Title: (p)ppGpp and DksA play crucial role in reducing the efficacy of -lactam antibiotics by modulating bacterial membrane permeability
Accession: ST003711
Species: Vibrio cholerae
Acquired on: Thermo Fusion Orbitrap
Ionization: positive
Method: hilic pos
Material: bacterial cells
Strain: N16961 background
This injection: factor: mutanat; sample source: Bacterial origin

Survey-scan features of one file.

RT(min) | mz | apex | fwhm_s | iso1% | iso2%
18.23 | 331.2844 | 6.0e3 | 153 | - | -
18.23 | 332.8111 | 4.7e3 | 20 | - | -
18.26 | 234.2428 | 1.3e4 | 153 | - | -
18.26 | 195.1228 | 9.4e3 | 18 | - | -
18.26 | 118.0686 | 7.6e3 | 57 | - | -
18.29 | 466.1397 | 2.2e4 | 215 | 25 | -
18.29 | 111.1169 | 1.8e4 | 264 | - | -
18.29 | 111.0805 | 6.6e3 | 147 | - | -
18.29 | 185.1173 | 6.0e3 | 107 | - | -
18.29 | 195.0877 | 4.7e3 | 34 | - | -
18.32 | 447.1166 | 2.2e4 | 236 | - | -
18.32 | 227.2006 | 9.6e3 | 46 | - | -
18.32 | 202.0561 | 6.7e3 | 192 | - | -
18.32 | 151.1118 | 6.3e3 | 201 | - | -
18.35 | 104.0707 | 1.0e4 | 266 | - | -
18.35 | 263.2493 | 8.7e3 | 55 | - | -
18.35 | 125.0962 | 7.6e3 | 185 | - | -
18.35 | 421.3223 | 6.8e3 | 78 | - | -
18.35 | 345.0871 | 5.5e3 | 220 | - | -
18.38 | 183.1380 | 5.5e3 | 121 | - | -
18.38 | 424.6969 | 5.3e3 | 110 | - | -
18.41 | 371.1013 | 1.3e4 | 193 | - | -
18.41 | 113.0598 | 5.3e3 | 105 | - | -
18.44 | 96.9279 | 9.7e3 | 71 | - | -
18.44 | 175.1572 | 4.7e3 | 92 | - | -
18.44 | 110.0602 | 4.5e3 | 30 | - | -
18.47 | 287.2217 | 6.5e4 | 344 | - | -
18.47 | 153.1274 | 1.9e4 | 268 | - | -
18.47 | 122.0894 | 7.7e3 | 197 | - | -
18.50 | 86.0602 | 6.2e3 | 146 | - | -
18.50 | 201.1485 | 6.0e3 | 39 | - | -
18.56 | 217.2163 | 7.5e3 | 73 | - | -
18.59 | 288.2250 | 1.2e4 | 218 | - | -
18.59 | 469.2772 | 7.8e3 | 268 | - | -
18.59 | 239.2006 | 4.9e3 | 64 | - | -
18.59 | 217.0496 | 4.8e3 | 61 | - | -
18.62 | 100.0758 | 1.3e4 | 167 | - | -
18.62 | 255.2319 | 1.2e4 | 218 | - | -
18.62 | 429.0890 | 8.3e3 | 174 | - | -
18.62 | 155.1067 | 6.8e3 | 75 | - | -
18.62 | 310.8203 | 4.4e3 | 62 | - | -
18.68 | 219.0176 | 1.2e4 | 204 | - | -
18.68 | 215.1642 | 8.8e3 | 190 | - | -
18.68 | 126.0550 | 5.4e3 | 302 | - | -
18.71 | 263.2493 | 9.0e3 | 20 | - | -
18.71 | 485.0734 | 4.7e3 | 37 | - | -
18.71 | 185.0921 | 4.4e3 | 57 | - | -
18.74 | 195.1228 | 1.1e4 | 16 | - | -
18.74 | 164.1363 | 8.9e3 | 171 | - | -
18.74 | 200.1281 | 7.0e3 | 287 | - | -
18.74 | 434.7467 | 5.6e3 | 34 | - | -
18.77 | 218.0336 | 1.3e4 | 302 | - | -
18.77 | 144.0656 | 5.2e3 | 236 | - | -
18.77 | 199.1329 | 4.7e3 | 114 | - | -
18.77 | 157.1336 | 4.5e3 | 101 | - | -
18.77 | 171.1017 | 4.5e3 | 55 | - | -
18.80 | 223.1693 | 4.6e3 | 84 | - | -
18.80 | 334.8647 | 4.4e3 | 34 | - | -
18.83 | 158.9965 | 1.2e4 | 195 | - | -
18.83 | 203.0855 | 9.5e3 | 39 | - | -
18.83 | 269.2112 | 8.2e3 | 112 | - | -
18.83 | 386.6940 | 4.9e3 | 53 | - | -
18.83 | 608.6356 | 4.5e3 | 44 | - | -
18.86 | 611.1848 | 5.2e3 | 18 | - | -
18.86 | 144.1020 | 4.6e3 | 59 | - | -
18.86 | 284.8054 | 4.5e3 | 39 | - | -
18.91 | 131.0816 | 1.5e4 | 552 | - | -
18.91 | 332.8111 | 5.3e3 | 52 | - | -
18.91 | 181.1223 | 5.1e3 | 36 | - | -
18.91 | 229.1435 | 4.5e3 | 69 | - | -
18.94 | 271.2268 | 1.2e4 | 339 | - | -
18.94 | 195.1227 | 8.9e3 | 20 | - | -
18.94 | 538.1627 | 5.6e3 | 46 | - | -
18.94 | 236.1129 | 5.5e3 | 53 | - | -
18.94 | 110.0602 | 4.8e3 | 41 | - | -
18.97 | 143.1067 | 1.1e4 | 215 | - | -
18.97 | 152.1282 | 1.0e4 | 85 | - | -
18.97 | 203.0811 | 8.0e3 | 39 | - | -
19.03 | 253.2163 | 6.1e3 | 247 | - | -
19.03 | 143.0816 | 5.6e3 | 61 | - | -
19.03 | 306.2721 | 4.8e3 | 43 | - | -
19.03 | 137.0459 | 4.5e3 | 71 | - | -
19.06 | 122.0813 | 7.4e4 | 277 | - | -
19.06 | 109.1013 | 5.7e3 | 195 | - | -
19.06 | 190.1074 | 4.7e3 | 128 | - | -
19.09 | 241.2163 | 8.7e3 | 351 | - | -
19.09 | 345.0871 | 5.7e3 | 34 | - | -
19.09 | 169.0374 | 4.7e3 | 53 | - | -
19.09 | 230.1752 | 4.5e3 | 9 | - | -
19.12 | 328.7354 | 4.7e3 | 25 | - | -
19.12 | 102.0551 | 4.6e3 | 37 | - | -
19.12 | 374.6860 | 4.6e3 | 34 | - | -
19.15 | 123.0846 | 5.2e3 | 62 | - | -
19.18 | 162.0761 | 5.6e3 | 105 | - | -
19.18 | 280.2759 | 5.0e3 | 37 | - | -
19.18 | 115.0885 | 4.8e3 | 27 | - | -
19.18 | 294.1782 | 4.6e3 | 16 | - | -
19.21 | 263.2493 | 8.7e3 | 46 | - | -
19.21 | 114.0663 | 5.7e3 | 250 | - | -
19.21 | 378.6751 | 4.8e3 | 23 | - | -
19.24 | 318.8427 | 7.0e3 | 116 | - | -
19.24 | 352.7619 | 6.5e3 | 110 | - | -
19.27 | 297.2173 | 2.2e4 | 247 | 21 | -
19.27 | 195.1228 | 1.0e4 | 18 | - | -
19.27 | 306.2640 | 4.8e3 | 16 | - | -
19.27 | 476.3070 | 4.4e3 | 21 | - | -
19.30 | 366.7307 | 4.9e3 | 137 | - | -
19.30 | 124.0870 | 4.4e3 | 53 | - | -
19.33 | 221.1384 | 5.9e3 | 60 | - | -
19.33 | 104.0788 | 5.7e3 | 248 | - | -
19.36 | 195.1228 | 1.2e4 | 41 | - | -
19.36 | 272.2221 | 8.2e3 | 21 | - | -
19.39 | 123.0554 | 4.3e4 | 112 | - | -
19.39 | 295.2268 | 8.1e3 | 7 | - | -
19.39 | 388.7202 | 4.5e3 | 71 | - | -
19.39 | 142.0863 | 4.4e3 | 34 | - | -
19.42 | 299.2581 | 1.8e4 | 11 | - | -
19.42 | 375.0795 | 1.2e4 | 11 | - | -
19.42 | 460.2939 | 9.5e3 | 7 | 42 | -
19.42 | 337.2141 | 6.2e3 | 7 | - | -
19.42 | 129.1023 | 4.9e3 | 87 | - | -
19.45 | 389.0950 | 4.3e4 | 7 | - | -
19.45 | 373.1211 | 1.5e4 | 7 | - | -
19.45 | 463.0276 | 1.1e4 | 9 | - | -
19.45 | 344.2261 | 8.6e3 | 12 | - | -
19.45 | 447.0535 | 6.6e3 | 7 | - | -
19.45 | 611.1855 | 5.1e3 | 20 | - | -
19.48 | 194.1176 | 3.8e4 | 754 | - | -
19.48 | 403.1108 | 3.3e4 | 7 | - | -
19.48 | 387.1368 | 1.2e4 | 7 | - | -
19.48 | 166.0863 | 1.2e4 | 87 | - | -
19.48 | 477.0434 | 1.0e4 | 7 | - | -
19.48 | 118.0686 | 4.7e3 | 14 | - | -
19.48 | 388.2543 | 4.5e3 | 7 | - | -
19.54 | 332.1623 | 4.1e4 | 11 | 19 | -
19.54 | 176.0932 | 7.7e3 | 37 | - | -
19.54 | 314.2691 | 6.0e3 | 23 | - | -
19.54 | 177.0547 | 5.9e3 | 23 | - | -
19.57 | 484.2542 | 6.1e4 | 9 | 22 | -
19.57 | 644.4944 | 5.4e4 | 9 | 31 | -
19.57 | 169.1336 | 3.7e4 | 21 | - | -
19.57 | 732.5468 | 2.4e4 | 9 | 26 | -
19.57 | 528.4108 | 2.3e4 | 9 | - | -
19.57 | 327.0082 | 2.3e4 | 14 | - | -
19.57 | 572.4371 | 2.3e4 | 9 | - | -
19.57 | 818.3593 | 2.2e4 | 9 | - | -
19.57 | 616.4632 | 2.0e4 | 7 | - | -
19.57 | 329.0052 | 2.0e4 | 16 | - | -
19.57 | 790.5887 | 1.9e4 | 9 | - | -
19.57 | 660.4895 | 1.6e4 | 9 | - | -
19.57 | 704.5154 | 1.4e4 | 7 | - | -
19.57 | 834.6147 | 9.9e3 | 7 | - | -
19.57 | 212.1645 | 9.1e3 | 23 | - | -
19.57 | 752.5157 | 6.8e3 | 7 | - | -
19.57 | 173.0822 | 6.1e3 | 20 | - | -
19.57 | 331.0023 | 5.4e3 | 12 | - | -
19.57 | 134.0714 | 5.3e3 | 32 | - | -
19.59 | 658.5100 | 7.7e4 | 7 | 33 | -
19.59 | 556.4420 | 7.3e4 | 9 | 33 | -
19.59 | 468.3896 | 7.1e4 | 9 | 27 | -
19.59 | 343.2956 | 6.9e4 | 9 | 21 | -
19.59 | 600.4682 | 6.2e4 | 7 | 34 | -
19.59 | 584.4733 | 6.0e4 | 9 | 37 | -
19.59 | 424.3633 | 5.1e4 | 9 | 20 | -
19.59 | 702.5362 | 5.1e4 | 7 | 47 | -
19.59 | 628.4996 | 4.6e4 | 9 | 37 | -
19.59 | 590.4264 | 3.7e4 | 9 | 29 | -
19.59 | 688.5205 | 3.4e4 | 7 | 36 | -
19.59 | 672.5258 | 3.1e4 | 9 | 44 | -
19.59 | 746.5627 | 2.9e4 | 9 | - | -
19.59 | 634.4526 | 2.6e4 | 7 | - | -
19.59 | 678.4788 | 2.5e4 | 9 | - | -
19.59 | 716.5519 | 2.4e4 | 7 | - | -
19.59 | 346.2773 | 2.1e4 | 9 | - | -
19.59 | 484.3845 | 2.1e4 | 9 | - | -
19.59 | 547.3608 | 2.0e4 | 7 | - | -
19.59 | 591.3872 | 2.0e4 | 9 | - | -
19.59 | 278.1752 | 1.9e4 | 11 | - | -
19.59 | 228.1958 | 1.9e4 | 9 | - | -
19.59 | 440.3583 | 1.8e4 | 9 | - | -
19.59 | 722.5049 | 1.7e4 | 7 | - | -
19.59 | 576.4106 | 1.6e4 | 9 | - | -
19.59 | 760.5780 | 1.6e4 | 9 | - | -
19.59 | 620.4376 | 1.6e4 | 12 | - | -
19.59 | 503.3345 | 1.5e4 | 7 | - | -
19.59 | 238.1802 | 1.5e4 | 14 | - | -
19.59 | 459.3083 | 1.4e4 | 7 | - | -
19.59 | 396.3320 | 1.4e4 | 7 | - | -
19.59 | 288.2533 | 1.4e4 | 11 | - | -
19.59 | 488.3581 | 1.2e4 | 9 | - | -
19.59 | 194.1539 | 1.2e4 | 23 | - | -
19.59 | 267.1720 | 1.2e4 | 9 | - | -
19.59 | 532.3846 | 1.2e4 | 9 | - | -
19.59 | 577.3705 | 1.1e4 | 14 | - | -
19.59 | 330.2640 | 1.1e4 | 12 | - | -
19.59 | 403.2328 | 1.1e4 | 9 | - | -
19.59 | 352.3057 | 1.0e4 | 7 | - | -
19.59 | 498.4001 | 9.7e3 | 7 | - | -
19.59 | 561.3767 | 9.4e3 | 9 | - | -
19.59 | 310.2014 | 9.0e3 | 11 | - | -
19.59 | 505.1836 | 9.0e3 | 12 | - | -
19.59 | 434.3125 | 8.5e3 | 11 | - | -
19.59 | 368.2199 | 8.3e3 | 9 | - | -
19.59 | 502.2435 | 8.3e3 | 11 | - | -
19.59 | 286.2378 | 7.7e3 | 46 | - | -
19.59 | 294.2064 | 7.4e3 | 18 | - | -
19.59 | 308.2795 | 6.8e3 | 7 | - | -
19.59 | 209.1536 | 6.2e3 | 9 | - | -
19.59 | 269.2476 | 4.6e3 | 12 | - | -
19.62 | 496.4209 | 7.8e4 | 11 | 24 | -
19.62 | 540.4471 | 6.6e4 | 9 | 33 | -
19.62 | 452.3946 | 6.0e4 | 9 | 31 | -
19.62 | 293.1747 | 5.6e4 | 9 | - | -
19.62 | 205.0859 | 5.2e4 | 11 | - | -
19.62 | 394.3529 | 4.5e4 | 9 | - | -
19.62 | 432.2381 | 4.5e4 | 11 | 28 | -
19.62 | 371.3266 | 3.9e4 | 7 | - | -
19.62 | 473.2648 | 3.5e4 | 9 | 28 | -
19.62 | 546.4002 | 3.4e4 | 11 | 32 | -
19.62 | 408.3684 | 3.4e4 | 9 | - | -
19.62 | 502.3739 | 3.2e4 | 7 | - | -
19.62 | 380.3371 | 2.8e4 | 11 | - | -
19.62 | 415.2116 | 2.6e4 | 11 | - | -
19.62 | 208.1696 | 2.0e4 | 12 | - | -
19.62 | 360.1806 | 2.0e4 | 7 | - | -
19.62 | 458.3477 | 2.0e4 | 7 | - | -
19.62 | 364.3422 | 1.7e4 | 11 | - | -
19.62 | 209.1648 | 1.7e4 | 9 | - | -
19.62 | 210.1852 | 1.5e4 | 11 | - | -
19.62 | 458.3841 | 1.5e4 | 11 | - | -
19.62 | 151.0965 | 1.4e4 | 92 | - | -
19.62 | 331.1306 | 1.4e4 | 9 | - | -
19.62 | 223.0965 | 1.3e4 | 12 | - | -
19.62 | 316.2847 | 1.2e4 | 11 | - | -
19.62 | 272.2585 | 1.2e4 | 12 | - | -
19.62 | 313.1435 | 1.1e4 | 9 | - | -
19.62 | 320.3159 | 1.1e4 | 21 | - | -
19.62 | 351.3299 | 6.7e3 | 34 | - | -
19.65 | 353.0786 | 4.3e4 | 9 | 19 | -
19.65 | 332.1493 | 4.2e4 | 9 | - | -
19.65 | 315.1228 | 3.8e4 | 11 | - | -
19.65 | 149.0598 | 3.7e4 | 7 | - | -
19.65 | 343.1541 | 3.5e4 | 9 | - | -
19.65 | 307.1904 | 3.3e4 | 9 | - | -
19.65 | 163.0754 | 2.5e4 | 9 | - | -
19.65 | 352.3210 | 1.8e4 | 9 | - | -
19.65 | 507.2279 | 1.7e4 | 9 | - | -
19.65 | 428.3372 | 1.7e4 | 11 | - | -
19.65 | 381.1099 | 1.6e4 | 7 | - | -
19.65 | 300.2898 | 1.6e4 | 9 | - | -
19.65 | 701.0054 | 1.6e4 | 7 | - | -
19.65 | 318.2065 | 1.5e4 | 9 | - | -
19.65 | 399.3582 | 1.5e4 | 7 | - | -
19.65 | 237.1962 | 1.4e4 | 18 | - | -
19.65 | 226.1802 | 1.0e4 | 66 | - | -
19.65 | 88.0217 | 1.0e4 | 9 | - | -
19.65 | 356.3161 | 9.9e3 | 12 | - | -
19.65 | 336.3261 | 9.6e3 | 9 | - | -
19.65 | 198.1852 | 5.2e3 | 7 | - | -
19.68 | 356.3524 | 7.1e4 | 12 | 27 | -
19.68 | 338.3418 | 6.7e4 | 12 | - | -
19.68 | 367.2381 | 5.2e4 | 11 | 25 | -
19.68 | 384.3473 | 5.1e4 | 16 | 29 | -
19.68 | 251.9811 | 4.5e4 | 14 | - | -
19.68 | 394.3083 | 4.5e4 | 14 | 20 | -
19.68 | 409.2716 | 3.3e4 | 14 | 32 | -
19.68 | 388.3422 | 3.3e4 | 14 | 25 | -
19.68 | 414.4055 | 3.1e4 | 16 | 30 | -
19.68 | 422.3032 | 2.6e4 | 14 | 28 | -
19.68 | 442.4004 | 2.1e4 | 20 | - | -
19.68 | 253.9795 | 1.8e4 | 16 | - | -
19.68 | 402.9556 | 1.4e4 | 11 | - | -
19.68 | 404.9555 | 1.3e4 | 7 | - | -
19.68 | 191.1040 | 1.2e4 | 50 | - | -
19.68 | 699.0063 | 1.1e4 | 7 | - | -
19.68 | 322.1803 | 8.3e3 | 7 | - | -
19.68 | 311.1643 | 8.0e3 | 11 | - | -
19.68 | 98.0714 | 7.2e3 | 128 | - | -
19.68 | 412.3899 | 6.3e3 | 12 | - | -
19.68 | 226.1591 | 5.2e3 | 27 | - | -
19.68 | 151.1231 | 4.6e3 | 7 | - | -
19.71 | 429.2403 | 3.6e4 | 12 | 40 | -
19.71 | 125.1074 | 2.7e4 | 20 | - | -
19.71 | 150.1125 | 2.0e4 | 78 | - | -
19.71 | 399.3471 | 9.9e3 | 12 | - | -
19.71 | 224.1070 | 7.4e3 | 7 | - | -
19.71 | 310.3105 | 6.9e3 | 57 | - | -
19.71 | 408.7230 | 6.0e3 | 87 | - | -
19.74 | 170.1540 | 1.0e4 | 25 | - | -
19.74 | 122.0965 | 8.6e3 | 11 | - | -
19.74 | 235.1230 | 8.1e3 | 7 | - | -
19.74 | 203.0811 | 6.9e3 | 80 | - | -
19.74 | 416.3736 | 6.9e3 | 16 | - | -
19.74 | 286.7766 | 5.9e3 | 90 | - | -
19.74 | 175.1572 | 5.5e3 | 41 | - | -
19.74 | 112.0758 | 4.8e3 | 7 | - | -
19.77 | 344.2657 | 4.5e4 | 64 | 22 | -
19.77 | 531.4079 | 3.8e4 | 16 | 33 | -
19.77 | 444.4050 | 1.5e4 | 21 | - | -
19.77 | 569.3638 | 1.3e4 | 18 | - | -
19.77 | 457.2716 | 1.1e4 | 23 | - | -
19.77 | 269.0996 | 1.1e4 | 18 | - | -
19.77 | 447.3471 | 9.4e3 | 16 | - | -
19.77 | 449.3376 | 7.9e3 | 16 | - | -
19.77 | 465.3343 | 7.7e3 | 7 | - | -
19.77 | 263.2492 | 6.5e3 | 46 | - | -
19.77 | 443.4040 | 5.3e3 | 18 | - | -
19.80 | 353.2224 | 4.5e4 | 14 | 28 | -
19.80 | 134.0635 | 4.8e3 | 28 | - | -
19.83 | 427.3784 | 1.6e4 | 27 | - | -
19.83 | 690.5070 | 1.1e4 | 20 | - | -
19.83 | 483.2907 | 1.0e4 | 14 | - | -
19.83 | 308.7719 | 7.4e3 | 67 | - | -
19.83 | 97.0762 | 6.7e3 | 35 | - | -
19.83 | 241.2162 | 5.1e3 | 11 | - | -
19.83 | 500.6270 | 4.9e3 | 11 | - | -
19.83 | 348.7591 | 4.7e3 | 43 | - | -
19.83 | 270.8287 | 4.4e3 | 23 | - | -
19.86 | 181.1700 | 7.0e4 | 16 | 12 | -
19.86 | 462.3613 | 1.8e4 | 20 | 24 | -
19.86 | 169.0761 | 7.3e3 | 12 | - | -
19.86 | 111.0554 | 7.1e3 | 76 | - | -
19.86 | 276.2534 | 6.6e3 | 12 | - | -
19.86 | 284.7795 | 4.9e3 | 12 | - | -
19.86 | 445.3347 | 4.5e3 | 11 | - | -
19.89 | 139.1230 | 2.8e4 | 27 | - | -
19.89 | 237.2326 | 1.6e4 | 12 | - | -
19.89 | 536.6036 | 5.7e3 | 66 | - | -
19.92 | 721.5069 | 7.4e4 | 23 | 47 | 13
19.92 | 223.2169 | 1.4e4 | 14 | - | -
19.92 | 708.5117 | 8.0e3 | 20 | - | -
19.92 | 538.1629 | 6.2e3 | 43 | - | -
19.92 | 157.1336 | 6.2e3 | 122 | - | -
19.92 | 292.7927 | 5.7e3 | 57 | - | -
19.92 | 410.7203 | 5.5e3 | 60 | - | -
19.92 | 434.7467 | 4.7e3 | 25 | - | -
19.95 | 195.1856 | 6.3e4 | 12 | 17 | -
19.95 | 288.2898 | 2.8e4 | 21 | 20 | -
19.95 | 701.4097 | 2.8e4 | 23 | 46 | -
19.95 | 153.1387 | 1.7e4 | 27 | - | -
19.95 | 209.2013 | 1.6e4 | 12 | - | -
19.95 | 537.3950 | 8.6e3 | 23 | - | -
19.95 | 694.3742 | 4.9e3 | 11 | - | -
19.98 | 515.4131 | 5.1e4 | 20 | 29 | -
19.98 | 167.1543 | 2.2e4 | 21 | - | -
19.98 | 402.6680 | 1.1e4 | 92 | - | -
19.98 | 611.1848 | 8.0e3 | 64 | - | -
19.98 | 314.7876 | 7.1e3 | 59 | - | -
19.98 | 203.1836 | 4.5e3 | 12 | - | -
20.01 | 94.9297 | 5.2e4 | 282 | - | -
20.01 | 274.2741 | 2.1e4 | 14 | - | -
20.01 | 573.4662 | 2.1e4 | 20 | 45 | -
20.01 | 382.6989 | 1.1e4 | 83 | - | -
20.01 | 320.7223 | 8.7e3 | 92 | - | -
20.01 | 269.8137 | 6.6e3 | 83 | - | -
20.04 | 560.4711 | 1.2e4 | 20 | - | -
20.04 | 600.5201 | 9.4e3 | 25 | - | -
20.04 | 424.6969 | 6.5e3 | 87 | - | -
20.04 | 684.5649 | 5.3e3 | 32 | - | -
20.07 | 242.7948 | 2.6e4 | 114 | - | -
20.07 | 562.6273 | 7.1e3 | 71 | - | -
20.07 | 250.8653 | 4.8e3 | 11 | - | -
20.07 | 584.6092 | 4.7e3 | 20 | - | -
20.10 | 684.2031 | 2.5e4 | 43 | 56 | 43
20.10 | 326.7379 | 1.5e4 | 87 | - | -
20.10 | 111.0918 | 9.8e3 | 46 | - | -
20.10 | 304.7481 | 7.7e3 | 110 | - | -
20.10 | 382.2215 | 6.0e3 | 105 | - | -
20.10 | 484.6530 | 5.5e3 | 73 | - | -
20.10 | 274.8265 | 4.8e3 | 23 | - | -
20.13 | 628.5514 | 1.0e4 | 32 | - | -
20.13 | 328.7356 | 6.3e3 | 78 | - | -
20.13 | 366.7307 | 6.2e3 | 82 | - | -
20.13 | 572.6771 | 6.0e3 | 21 | - | -
20.13 | 632.5181 | 5.3e3 | 25 | - | -
20.13 | 221.1384 | 4.9e3 | 99 | - | -
20.13 | 436.6472 | 4.7e3 | 27 | - | -
20.13 | 294.7899 | 4.4e3 | 16 | - | -
20.16 | 163.1230 | 1.3e4 | 20 | - | -
20.16 | 168.8622 | 1.0e4 | 233 | - | -
20.16 | 378.6810 | 8.0e3 | 92 | - | -
20.16 | 474.6032 | 7.6e3 | 46 | - | -
20.16 | 388.7202 | 6.6e3 | 57 | - | -
20.19 | 202.1802 | 2.7e4 | 57 | - | -
20.19 | 758.2220 | 2.5e4 | 35 | 75 | 48
20.19 | 384.6964 | 1.4e4 | 101 | - | -
20.19 | 364.7331 | 6.9e3 | 78 | - | -
20.19 | 276.8316 | 5.6e3 | 60 | - | -
20.19 | 412.3213 | 5.3e3 | 14 | - | -
20.19 | 687.2008 | 4.6e3 | 21 | - | -
20.19 | 137.1074 | 4.5e3 | 11 | - | -
20.22 | 160.9014 | 5.8e4 | 220 | - | -
20.22 | 221.1107 | 2.2e4 | 14 | - | -
20.22 | 316.7274 | 1.7e4 | 121 | - | -
20.22 | 350.7643 | 9.7e3 | 71 | - | -
20.22 | 426.6944 | 6.3e3 | 114 | - | -
20.22 | 366.7251 | 5.2e3 | 48 | - | -
20.22 | 394.6555 | 4.8e3 | 27 | - | -
20.22 | 112.0758 | 4.8e3 | 11 | - | -
20.25 | 304.2999 | 1.4e4 | 28 | - | -
